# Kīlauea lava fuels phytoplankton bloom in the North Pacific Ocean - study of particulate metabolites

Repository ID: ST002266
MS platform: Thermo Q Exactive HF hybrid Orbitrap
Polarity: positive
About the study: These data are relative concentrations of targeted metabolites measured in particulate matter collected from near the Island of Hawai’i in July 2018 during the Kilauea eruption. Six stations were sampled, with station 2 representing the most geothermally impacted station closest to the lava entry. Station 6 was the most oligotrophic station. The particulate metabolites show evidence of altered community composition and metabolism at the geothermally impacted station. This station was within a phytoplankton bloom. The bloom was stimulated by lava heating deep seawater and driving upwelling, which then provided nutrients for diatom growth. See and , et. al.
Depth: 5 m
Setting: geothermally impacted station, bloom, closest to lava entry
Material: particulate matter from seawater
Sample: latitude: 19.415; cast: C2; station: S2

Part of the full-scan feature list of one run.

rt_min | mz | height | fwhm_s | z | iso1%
12.32 | 102.0274 | 6.0e4 | 9 | - | -
12.32 | 199.9881 | 4.1e5 | 3 | - | -
12.32 | 317.9398 | 6.6e4 | 218 | - | -
12.33 | 124.0414 | 7.6e4 | 5 | - | -
12.33 | 109.5244 | 4.8e4 | 26 | - | -
12.34 | 111.5380 | 4.0e4 | 2 | - | -
12.35 | 124.0413 | 9.0e4 | 6 | - | -
12.35 | 173.9161 | 7.7e4 | 530 | - | -
12.36 | 102.0918 | 9.2e4 | 7 | - | -
12.37 | 199.9881 | 3.8e5 | 2 | - | -
12.37 | 91.0296 | 1.3e5 | 41 | - | -
12.38 | 284.2949 | 2.3e5 | 3 | 1 | 19
12.39 | 111.0206 | 4.4e5 | 9 | - | -
12.39 | 199.9881 | 4.0e5 | 3 | - | -
12.40 | 123.0406 | 6.8e5 | 21 | 1 | 2
12.43 | 222.6015 | 4.9e4 | 4 | - | -
12.43 | 131.0350 | 4.0e4 | 3 | - | -
12.43 | 215.9800 | 2.9e5 | 56 | - | -
12.43 | 211.9876 | 6.1e4 | 327 | - | -
12.44 | 213.9830 | 9.1e5 | 497 | - | -
12.44 | 130.5334 | 3.6e5 | 373 | - | -
12.44 | 102.0918 | 9.8e4 | 6 | - | -
12.45 | 199.9881 | 4.0e5 | 2 | - | -
12.45 | 124.0414 | 8.4e4 | 4 | - | -
12.47 | 95.0496 | 7.4e4 | 24 | - | -
12.47 | 143.5622 | 4.6e4 | 22 | - | -
12.47 | 141.9836 | 4.2e4 | 41 | - | -
12.48 | 103.9559 | 2.3e5 | 12 | - | -
12.48 | 102.0276 | 6.3e4 | 9 | - | -
12.49 | 111.0206 | 4.4e5 | 6 | - | -
12.49 | 181.0478 | 1.3e5 | 92 | - | -
12.50 | 222.6012 | 5.1e4 | 3 | - | -
12.50 | 111.5222 | 5.0e4 | 19 | - | -
12.52 | 144.9941 | 4.8e4 | 5 | - | -
12.52 | 122.5565 | 4.4e4 | 4 | - | -
12.53 | 111.5379 | 4.1e4 | 2 | - | -
12.54 | 131.0350 | 4.0e4 | 5 | - | -
12.54 | 124.0414 | 7.6e4 | 4 | - | -
12.55 | 102.0917 | 9.3e4 | 7 | - | -
12.57 | 111.5222 | 4.5e4 | 6 | - | -
12.57 | 199.9881 | 3.8e5 | 3 | - | -
12.59 | 124.0413 | 7.4e4 | 7 | - | -
12.60 | 111.0206 | 4.3e5 | 3 | - | -
12.60 | 144.9683 | 4.8e4 | 6 | - | -
12.61 | 103.9559 | 2.5e5 | 8 | - | -
12.62 | 156.9907 | 1.2e5 | 6 | - | -
12.62 | 102.0917 | 9.5e4 | 3 | - | -
12.66 | 199.9881 | 3.4e5 | 4 | - | -
12.67 | 102.0917 | 9.6e4 | 5 | - | -
12.67 | 111.5222 | 4.4e4 | 5 | - | -
12.69 | 297.2789 | 9.4e4 | 3 | 1 | 24
12.69 | 348.1953 | 4.0e4 | 3 | 2 | 51
12.70 | 657.4366 | 7.7e4 | 3 | 1 | 54
12.70 | 601.3738 | 5.6e4 | 2 | 1 | 36
12.70 | 674.4631 | 5.5e5 | 3 | 1 | 41
12.70 | 545.3115 | 1.1e5 | 3 | 1 | 31
12.71 | 199.9881 | 3.6e5 | 4 | - | -
12.72 | 156.9907 | 1.1e5 | 8 | - | -
12.72 | 147.0309 | 3.1e5 | 68 | - | -
12.72 | 131.0351 | 5.1e4 | 7 | - | -
12.73 | 209.0767 | 4.4e4 | 6 | - | -
12.73 | 338.3417 | 2.3e5 | 4 | 1 | 24
12.74 | 384.3473 | 2.8e5 | 3 | 1 | 29
12.74 | 228.1959 | 9.3e4 | 4 | - | -
12.74 | 124.0412 | 9.1e4 | 4 | - | -
12.74 | 199.9880 | 3.8e5 | 3 | 1 | 7
12.74 | 102.0275 | 6.8e4 | 15 | - | -
12.74 | 122.5385 | 4.8e4 | 14 | - | -
12.77 | 111.0206 | 4.4e5 | 11 | - | -
12.78 | 111.5379 | 4.0e4 | 2 | - | -
12.78 | 102.0917 | 9.0e4 | 6 | - | -
12.81 | 199.9881 | 3.3e5 | 2 | - | -
12.82 | 111.0206 | 4.4e5 | 6 | - | -
12.83 | 102.0917 | 9.7e4 | 3 | - | -
12.83 | 209.0768 | 5.3e4 | 11 | - | -
12.84 | 222.6018 | 4.2e4 | 2 | - | -
12.84 | 144.9937 | 4.7e4 | 8 | - | -
12.85 | 130.5218 | 1.2e5 | 268 | - | -
12.86 | 124.0413 | 8.0e4 | 8 | - | -
12.86 | 156.9907 | 1.2e5 | 21 | - | -
12.87 | 474.3135 | 1.2e5 | 2 | 1 | 30
12.87 | 197.0201 | 5.2e4 | 3 | - | -
12.87 | 222.5998 | 5.0e4 | 8 | - | -
12.87 | 199.9881 | 3.6e5 | 7 | - | -
12.87 | 103.9559 | 2.3e5 | 11 | - | -
12.87 | 131.0350 | 4.7e4 | 8 | - | -
12.88 | 123.0406 | 6.2e5 | 29 | - | -
12.88 | 102.0917 | 1.1e5 | 4 | - | -
12.90 | 111.0206 | 4.0e5 | 3 | - | -
12.91 | 95.0496 | 7.5e4 | 17 | - | -
12.91 | 103.9559 | 2.2e5 | 2 | - | -
12.91 | 214.9863 | 6.5e4 | 55 | - | -
12.92 | 169.0088 | 4.2e4 | 32 | - | -
12.93 | 111.0206 | 3.9e5 | 3 | - | -
12.93 | 144.9708 | 5.3e4 | 8 | - | -
12.94 | 102.0917 | 9.8e4 | 6 | - | -
12.94 | 124.0414 | 7.9e4 | 2 | - | -
12.94 | 371.3158 | 4.4e4 | 3 | - | -
12.95 | 103.9559 | 2.3e5 | 6 | - | -
12.96 | 188.5635 | 1.0e5 | 17 | - | -
